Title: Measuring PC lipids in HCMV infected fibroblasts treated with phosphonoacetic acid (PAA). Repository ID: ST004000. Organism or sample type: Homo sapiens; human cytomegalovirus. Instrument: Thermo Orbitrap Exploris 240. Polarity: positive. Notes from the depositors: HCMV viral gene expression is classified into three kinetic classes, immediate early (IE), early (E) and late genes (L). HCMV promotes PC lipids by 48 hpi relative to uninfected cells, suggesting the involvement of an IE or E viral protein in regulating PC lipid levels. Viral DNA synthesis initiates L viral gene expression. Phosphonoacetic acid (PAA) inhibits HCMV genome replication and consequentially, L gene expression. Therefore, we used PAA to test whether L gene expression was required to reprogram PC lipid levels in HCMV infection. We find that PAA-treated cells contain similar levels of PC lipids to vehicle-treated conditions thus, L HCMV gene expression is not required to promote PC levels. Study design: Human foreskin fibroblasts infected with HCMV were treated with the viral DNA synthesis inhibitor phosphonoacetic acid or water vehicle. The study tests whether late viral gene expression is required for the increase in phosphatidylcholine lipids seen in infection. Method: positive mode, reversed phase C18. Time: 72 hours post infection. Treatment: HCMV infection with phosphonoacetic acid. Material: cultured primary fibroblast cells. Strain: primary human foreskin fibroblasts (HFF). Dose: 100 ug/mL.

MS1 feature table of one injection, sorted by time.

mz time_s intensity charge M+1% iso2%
507.4228 960 6.3e4 - - -
520.4359 960 6.1e4 - - -
471.2246 961 7.3e4 - - -
311.2943 961 6.3e4 - - -
640.2979 963 1.5e5 - - -
753.5683 963 1.1e5 - - -
582.8620 963 7.7e4 - - -
463.4258 964 6.5e4 - - -
838.8387 964 6.4e4 - - -
680.7028 966 7.2e4 - - -
685.4353 966 6.3e4 - - -
498.2434 966 6.2e4 - - -
778.5538 967 1.1e5 - - -
561.4340 967 9.1e4 - - -
707.4914 967 7.4e4 - - -
804.6049 967 7.2e4 - - -
394.3466 969 6.7e4 - - -
217.1071 970 8.8e4 - - -
238.1025 971 1.1e5 - - -
592.4572 971 8.5e4 - - -
238.1672 971 8.2e4 - - -
658.5098 973 8.0e4 - - -
558.4515 973 6.2e4 - - -
304.2287 974 6.8e4 - - -
498.2432 974 6.2e4 - - -
520.4358 974 7.4e4 - - -
545.4392 976 9.0e4 - - -
431.2376 977 7.0e4 - - -
687.2015 978 8.6e4 - - -
468.3891 978 7.4e4 - - -
582.8622 979 9.6e4 - - -
540.4471 979 7.9e4 - - -
453.4780 979 7.1e4 - - -
467.3823 980 8.7e4 - - -
372.3189 981 1.3e5 - - -
544.1373 981 7.4e4 - - -
871.6476 982 1.3e5 - - -
451.3753 982 6.8e4 - - -
564.4257 982 6.5e4 - - -
310.9127 982 6.4e4 - - -
205.0859 983 7.7e4 - - -
482.0204 983 7.4e4 - - -
207.1856 983 7.3e4 - - -
753.5679 986 1.5e5 - - -
545.4396 986 9.7e4 - - -
362.9262 986 9.2e4 - - -
562.2811 986 7.4e4 - - -
220.2060 986 6.2e4 - - -
438.3784 987 6.9e4 - - -
496.4197 988 1.0e5 - - -
210.1853 988 6.4e4 - - -
266.2226 989 9.9e4 - - -
531.4620 989 8.9e4 - - -
304.2287 989 8.9e4 - - -
485.4676 989 8.5e4 - - -
691.4048 989 7.2e4 - - -
473.4395 989 7.0e4 - - -
489.3127 990 1.2e5 - - -
574.4464 990 8.4e4 - - -
762.2179 990 6.2e4 - - -
907.2603 992 8.3e4 - - -
221.1172 993 7.8e4 - - -
705.4208 994 8.9e4 - - -
561.4344 994 7.1e4 - - -
384.3471 995 6.4e4 - - -
467.3826 996 7.0e4 - - -
778.5894 997 1.1e5 - - -
578.4413 997 1.0e5 - - -
298.2113 997 8.4e4 - - -
531.4622 997 7.3e4 - - -
262.1518 997 6.6e4 - - -
707.4911 997 6.5e4 - - -
362.9261 997 6.4e4 - - -
236.1726 998 1.0e5 - - -
512.4153 998 9.8e4 - - -
612.1825 998 9.0e4 - - -
738.5510 998 7.8e4 - - -
238.1671 998 6.1e4 - - -
560.4963 999 6.3e4 - - -
468.3891 1000 7.7e4 - - -
592.4572 1000 7.3e4 - - -
453.4776 1001 1.0e5 - - -
908.2579 1001 8.2e4 - - -
680.7027 1001 8.0e4 - - -
241.2219 1001 6.8e4 - - -
835.2390 1002 1.0e5 - - -
800.5949 1002 8.6e4 - - -
685.4355 1002 6.8e4 - - -
340.3486 1002 6.3e4 - - -
862.6473 1003 1.2e5 - - -
558.4513 1003 8.1e4 - - -
496.4199 1003 7.2e4 - - -
804.6037 1004 7.2e4 - - -
700.2536 1004 6.9e4 - - -
431.2377 1004 6.8e4 - - -
762.2188 1005 6.4e4 - - -
699.2559 1007 9.4e4 - - -
214.2165 1008 3.1e5 - - -
207.1856 1008 6.8e4 - - -
547.4548 1008 6.2e4 - - -
906.2589 1009 9.4e4 - - -
468.0050 1009 7.7e4 - - -
520.4358 1009 7.6e4 - - -
576.2967 1009 7.3e4 - - -
224.2009 1009 6.2e4 - - -
488.8722 1010 7.9e4 - - -
237.1961 1010 7.6e4 - - -
712.4858 1010 7.2e4 - - -
213.2043 1011 7.6e4 - - -
210.1852 1011 7.1e4 - - -
545.4390 1012 8.1e4 - - -
560.4963 1012 6.5e4 - - -
533.4392 1014 8.6e4 - - -
306.2903 1014 7.6e4 - - -
592.4569 1015 7.8e4 - - -
589.1902 1015 7.4e4 - - -
355.0698 1015 7.3e4 - - -
498.2437 1015 6.4e4 - - -
559.4936 1017 1.5e5 - - -
226.1995 1017 1.3e5 - - -
577.4206 1017 1.2e5 - - -
564.4259 1017 8.0e4 - - -
497.3815 1017 7.8e4 - - -
230.2114 1017 7.2e4 - - -
614.4832 1017 7.1e4 - - -
331.2482 1017 6.3e4 - - -
533.4021 1017 6.3e4 - - -
394.3466 1018 1.1e5 - - -
304.2287 1018 8.2e4 - - -
561.4341 1019 8.1e4 - - -
306.2904 1021 1.1e5 - - -
738.5493 1021 9.6e4 - - -
800.5946 1021 8.0e4 - - -
733.4520 1022 7.7e4 - - -
251.1642 1023 7.7e4 - - -
596.6084 1024 1.1e5 - - -
700.2534 1024 8.5e4 - - -
221.1172 1024 7.9e4 - - -
562.2814 1024 6.8e4 - - -
226.1801 1024 6.4e4 - - -
468.3887 1025 8.6e4 - - -
540.4471 1025 8.0e4 - - -
702.8631 1025 7.8e4 - - -
355.0697 1025 7.4e4 - - -
584.4728 1025 6.3e4 - - -
274.2740 1026 1.2e5 - - -
468.0051 1026 9.2e4 - - -
712.4862 1026 8.2e4 - - -
591.4807 1026 6.7e4 - - -
724.5338 1027 9.1e4 - - -
660.6140 1028 8.9e4 - - -
556.2547 1028 8.5e4 - - -
558.4509 1028 7.2e4 - - -
362.9262 1028 6.5e4 - - -
496.4200 1031 9.8e4 - - -
611.1846 1031 8.8e4 - - -
547.4548 1032 8.7e4 - - -
237.1961 1032 7.9e4 - - -
438.3787 1032 7.4e4 - - -
496.0364 1032 7.1e4 - - -
507.4236 1032 6.3e4 - - -
482.4047 1033 1.3e5 - - -
544.1376 1033 8.2e4 - - -
680.7028 1034 7.9e4 - - -
207.1857 1034 7.5e4 - - -
561.1592 1034 7.2e4 - - -
300.0722 1037 9.3e4 - - -
453.4777 1038 9.4e4 - - -
872.6508 1039 9.5e4 - - -
574.4464 1039 8.5e4 - - -
220.2060 1040 7.8e4 - - -
473.4401 1040 6.8e4 - - -
209.0808 1040 6.2e4 - - -
468.3891 1041 1.0e5 - - -
907.2601 1041 8.8e4 - - -
536.1649 1041 8.5e4 - - -
438.3786 1042 9.4e4 - - -
558.4514 1042 7.2e4 - - -
564.4261 1043 6.9e4 - - -
423.3258 1044 1.3e5 - - -
227.2063 1044 9.2e4 - - -
556.4416 1044 9.2e4 - - -
779.5572 1044 6.6e4 - - -
467.3825 1045 1.1e5 - - -
578.4412 1045 7.3e4 - - -
520.4357 1045 7.3e4 - - -
238.1026 1046 1.0e5 - - -
422.3265 1046 8.2e4 - - -
562.2815 1046 6.4e4 - - -
628.3793 1046 6.1e4 - - -
228.2322 1047 1.9e5 - - -
217.1071 1047 7.1e4 - - -
548.2662 1048 7.0e4 - - -
277.1797 1049 1.1e5 - - -
533.4028 1049 8.8e4 - - -
906.2592 1050 9.3e4 - - -
262.1518 1050 7.5e4 - - -
210.1853 1050 7.5e4 - - -
498.2437 1051 6.9e4 - - -
733.4517 1052 9.6e4 - - -
517.4465 1052 9.3e4 - - -
266.2227 1052 8.0e4 - - -
237.1962 1053 1.1e5 - - -
626.2820 1053 9.7e4 - - -
614.4834 1053 9.5e4 - - -
544.1375 1053 8.4e4 - - -
445.1197 1053 6.8e4 - - -
512.4156 1054 8.8e4 - - -
236.1726 1055 8.0e4 - - -
210.0712 1055 7.7e4 - - -
379.9162 1056 8.4e4 - - -
212.2009 1057 4.2e5 - - -
289.2096 1057 2.5e5 - - -
239.2248 1057 1.9e5 - - -
593.5976 1057 1.1e5 - - -
318.2445 1057 9.7e4 - - -
561.1591 1057 6.7e4 - - -
699.2553 1058 9.1e4 - - -
251.1643 1058 7.6e4 - - -
240.2322 1059 9.8e4 - - -
907.2602 1060 8.2e4 - - -
230.2114 1061 7.3e4 - - -
576.4174 1065 2.7e5 - - -
355.0699 1065 8.0e4 - - -
804.6038 1065 6.1e4 - - -
311.2947 1066 6.6e4 - - -
248.0254 1067 1.2e5 - - -
234.1852 1067 6.3e4 - - -
317.2410 1068 5.6e5 - - -
371.1013 1068 6.2e4 - - -
691.4053 1069 7.8e4 - - -
533.4026 1069 6.0e4 - - -
422.3266 1070 9.8e4 - - -
677.3893 1070 7.1e4 - - -
707.4910 1070 6.4e4 - - -
207.1856 1071 7.8e4 - - -
800.5944 1072 7.6e4 - - -
862.6473 1073 1.0e5 - - -
512.4156 1073 8.9e4 - - -
224.0870 1074 6.4e4 - - -
300.0721 1075 7.5e4 - - -
592.4573 1075 6.9e4 - - -
520.4355 1075 6.9e4 - - -
252.2071 1075 6.4e4 - - -
724.5340 1076 9.4e4 - - -
610.6241 1076 7.8e4 - - -
566.8884 1076 7.7e4 - - -
612.1826 1078 6.3e4 - - -
835.2391 1079 1.1e5 - - -
496.4197 1079 9.0e4 - - -
517.4465 1079 7.8e4 - - -
237.1962 1079 7.4e4 - - -
515.8917 1079 6.5e4 - - -
209.0809 1079 6.1e4 - - -
226.2166 1082 2.0e5 - - -
220.2060 1082 8.0e4 - - -
576.2972 1082 6.3e4 - - -
680.7029 1083 8.2e4 - - -
733.4526 1084 7.7e4 - - -
562.2816 1084 7.2e4 - - -
352.8976 1084 6.8e4 - - -
238.1672 1085 1.0e5 - - -
468.3892 1085 8.0e4 - - -
532.3996 1086 2.0e5 - - -
530.4202 1086 9.7e4 - - -
507.3873 1087 2.8e5 - - -
560.4306 1087 1.8e5 - - -
213.2042 1087 8.3e4 - - -
240.2321 1087 8.2e4 - - -
561.4342 1090 7.1e4 - - -
668.3294 1090 6.9e4 - - -
578.4412 1090 6.7e4 - - -
589.1899 1091 8.0e4 - - -
536.1652 1091 6.7e4 - - -
266.2227 1091 6.6e4 - - -
251.1641 1092 9.3e4 - - -
227.2062 1092 6.7e4 - - -
463.4259 1092 6.1e4 - - -
303.2253 1093 4.8e5 - - -
520.4358 1093 7.9e4 - - -
612.1821 1094 8.7e4 - - -
225.2092 1095 1.9e5 - - -
719.4360 1095 1.2e5 - - -
705.4209 1095 1.1e5 - - -
691.4051 1095 1.0e5 - - -
591.4810 1095 6.7e4 - - -
211.1935 1097 1.1e5 - - -
512.4154 1097 8.2e4 - - -
564.4257 1098 6.2e4 - - -
443.2196 1099 6.8e4 - - -
584.4726 1100 9.6e4 - - -
352.8974 1100 7.4e4 - - -
262.1518 1100 7.2e4 - - -
804.6040 1100 6.9e4 - - -
311.2944 1101 6.9e4 - - -
533.4025 1101 6.4e4 - - -
687.2016 1101 6.4e4 - - -
596.6087 1102 7.8e4 - - -
467.8368 1102 6.9e4 - - -
210.1852 1102 6.3e4 - - -
547.4184 1103 9.0e4 - - -
907.2602 1103 8.3e4 - - -
540.4467 1103 7.4e4 - - -
712.4859 1104 1.0e5 - - -
532.4357 1105 2.4e5 - - -
423.3259 1105 6.7e4 - - -
221.1172 1106 8.6e4 - - -
738.5492 1106 7.9e4 - - -
626.2822 1107 9.9e4 - - -
304.2287 1107 9.1e4 - - -
431.2378 1107 6.4e4 - - -
209.0808 1108 6.8e4 - - -
236.1726 1108 8.8e4 - - -
566.8879 1108 6.7e4 - - -
908.2585 1108 6.6e4 - - -
438.3787 1109 8.7e4 - - -
394.3467 1110 6.6e4 - - -
530.4200 1111 1.1e5 - - -
468.3891 1111 9.7e4 - - -
533.4029 1111 7.7e4 - - -
871.6475 1112 2.2e5 - - -
707.4908 1112 8.9e4 - - -
800.5945 1112 8.6e4 - - -
266.2226 1112 7.3e4 - - -
220.2060 1112 7.0e4 - - -
210.2046 1113 2.9e5 - - -
610.6244 1113 7.7e4 - - -
506.4200 1114 1.7e5 - - -
591.4362 1114 1.1e5 - - -
444.4046 1114 1.0e5 - - -
476.3735 1114 6.1e4 - - -
426.4501 1114 6.1e4 - - -
462.3579 1115 6.7e4 - - -
489.3128 1116 9.2e4 - - -
240.2322 1116 8.5e4 - - -
298.2109 1116 8.1e4 - - -
363.9439 1116 7.6e4 - - -
779.5578 1116 6.3e4 - - -
244.2270 1116 6.2e4 - - -
485.4673 1117 7.7e4 - - -
515.4239 1117 7.4e4 - - -
517.4460 1117 7.3e4 - - -
491.3929 1117 6.8e4 - - -
547.4184 1118 7.3e4 - - -
545.4391 1118 6.0e4 - - -
207.1856 1119 7.7e4 - - -
496.4200 1119 7.4e4 - - -
908.2587 1120 6.9e4 - - -
533.4390 1121 1.1e5 - - -
544.1378 1123 7.0e4 - - -
558.4515 1124 9.0e4 - - -
300.0721 1124 8.7e4 - - -
738.5497 1124 7.8e4 - - -
578.4411 1124 6.5e4 - - -
211.1935 1126 1.3e5 - - -
724.5337 1126 8.7e4 - - -
733.4518 1126 7.9e4 - - -
520.4359 1127 9.0e4 - - -
266.2226 1127 8.1e4 - - -
815.5851 1127 7.6e4 - - -
906.2592 1128 1.1e5 - - -
574.4467 1128 7.5e4 - - -
352.8975 1128 7.3e4 - - -
573.8993 1128 7.3e4 - - -
834.6151 1128 7.2e4 - - -
507.4236 1129 7.7e4 - - -
779.5568 1129 7.7e4 - - -
561.1594 1129 7.3e4 - - -
213.2043 1129 7.3e4 - - -
252.2071 1129 7.1e4 - - -
625.2371 1129 6.7e4 - - -
592.4570 1129 6.7e4 - - -
363.9442 1129 6.1e4 - - -
561.4340 1131 7.8e4 - - -
530.4202 1131 7.3e4 - - -
536.1653 1131 6.5e4 - - -
610.6246 1131 6.3e4 - - -
298.2113 1132 9.1e4 - - -
262.0503 1132 6.5e4 - - -
210.1852 1132 6.3e4 - - -
556.4415 1133 7.8e4 - - -
514.8456 1133 6.3e4 - - -
593.5977 1134 8.8e4 - - -
680.7026 1134 7.8e4 - - -
550.2594 1134 6.2e4 - - -
907.2605 1134 8.1e4 - - -
471.4520 1135 6.8e4 - - -
533.4397 1135 6.8e4 - - -
556.2547 1135 6.8e4 - - -
612.1823 1136 6.5e4 - - -
295.1901 1137 6.5e4 - - -
561.1590 1138 8.2e4 - - -
234.1853 1139 6.9e4 - - -
515.8910 1140 6.9e4 - - -
908.2575 1140 6.4e4 - - -
379.9168 1141 8.0e4 - - -
592.4571 1141 7.4e4 - - -
217.1070 1141 6.9e4 - - -
872.6516 1141 6.6e4 - - -
512.4152 1142 9.4e4 - - -
